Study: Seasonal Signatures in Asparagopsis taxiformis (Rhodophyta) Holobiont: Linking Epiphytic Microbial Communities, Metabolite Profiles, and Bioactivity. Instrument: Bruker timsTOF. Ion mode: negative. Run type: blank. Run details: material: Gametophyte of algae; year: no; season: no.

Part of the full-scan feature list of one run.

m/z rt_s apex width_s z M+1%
140.978 101 1.6e3 9 - -
140.978 114 1.5e3 6 - -
142.996 122 1.8e3 7 - -
255.233 128 1.7e3 14 - -
262.908 140 1.7e3 10 - -
142.996 180 1.7e3 15 - -
174.993 187 1.5e3 34 - -
142.996 193 1.7e3 25 - -
306.898 211 2.3e3 128 - -
264.926 219 1.7e3 89 - -
116.950 221 1.6e3 5 - -
156.943 229 2.5e3 217 - -
420.188 232 6.7e3 7 - -
500.815 235 2.2e3 73 - -
361.867 236 1.6e3 36 - -
222.915 237 5.7e3 234 - -
344.878 237 1.9e3 43 - -
364.874 238 1.8e3 60 - -
352.864 238 1.6e3 28 - -
195.906 238 1.6e3 72 - -
397.860 241 1.6e3 27 - -
262.908 244 1.7e3 110 - -
291.896 245 2.1e3 48 - -
417.857 245 1.6e3 25 - -
311.892 247 1.8e3 41 - -
144.965 253 2.0e3 161 - -
456.834 255 1.6e3 48 - -
143.108 256 2.9e3 6 - -
376.907 256 1.9e3 40 - -
327.181 258 3.7e3 6 - -
299.044 260 6.5e3 17 1 29
321.027 262 1.9e3 13 - -
594.923 262 1.5e3 10 - -
221.067 265 1.2e4 18 1 17
341.045 265 3.4e3 14 - -
343.063 265 3.3e3 22 - -
321.081 265 3.0e3 14 - -
578.951 265 2.0e3 16 - -
506.965 265 1.7e3 9 - -
239.078 266 7.7e4 16 1 15
261.060 266 1.5e4 16 1 17
407.016 266 4.6e3 15 - -
472.989 266 2.5e3 17 - -
367.024 266 1.8e3 7 - -
389.006 266 1.7e3 10 - -
301.052 267 8.4e3 16 1 16
512.981 267 3.7e3 16 - -
339.003 267 3.2e3 15 - -
447.009 267 2.6e3 17 - -
293.176 270 2.8e5 7 1 19
236.106 270 8.5e4 7 1 16
221.155 270 5.4e4 7 1 15
315.158 270 1.8e4 7 1 20
461.115 270 7.4e3 7 - -
309.171 270 6.5e3 10 - -
377.159 270 5.0e3 8 - -
421.122 270 5.0e3 8 - -
375.179 270 4.4e3 7 - -
527.087 270 4.4e3 6 - -
397.161 270 3.5e3 5 - -
393.101 270 3.4e3 5 - -
364.052 270 3.1e3 6 - -
220.147 271 2.0e4 8 - -
355.151 271 8.2e3 7 - -
567.079 271 3.5e3 6 - -
633.051 271 2.6e3 5 - -
157.124 276 2.0e4 7 - -
246.943 276 2.1e3 38 - -
206.155 276 1.9e3 4 - -
465.174 278 3.9e3 4 - -
291.896 278 1.8e3 17 - -
195.906 278 1.5e3 4 - -
364.875 279 2.0e3 22 - -
500.816 280 1.9e3 29 - -
434.847 281 2.9e3 31 - -
347.887 281 2.5e3 27 - -
161.100 282 3.3e3 27 - -
204.913 283 4.1e3 84 - -
244.906 283 3.5e3 52 - -
447.135 283 3.4e3 5 - -
367.883 283 2.3e3 17 - -
440.861 284 6.1e3 41 - -
245.155 284 3.1e3 6 - -
100.986 285 8.0e3 39 - -
162.960 285 4.0e3 91 - -
188.940 286 2.6e4 98 - -
310.878 286 3.6e3 50 - -
237.099 286 2.4e3 14 - -
241.218 286 2.3e3 34 - -
228.932 288 1.7e4 91 - -
400.868 288 1.5e4 39 - -
178.903 288 1.8e3 62 - -
306.898 288 1.7e3 28 - -
334.897 289 1.7e4 42 - -
206.950 289 1.4e4 93 - -
456.835 289 2.4e3 35 - -
612.797 289 2.2e3 39 - -
204.971 289 1.9e3 110 - -
209.155 290 1.2e4 7 - -
312.915 290 8.9e3 47 - -
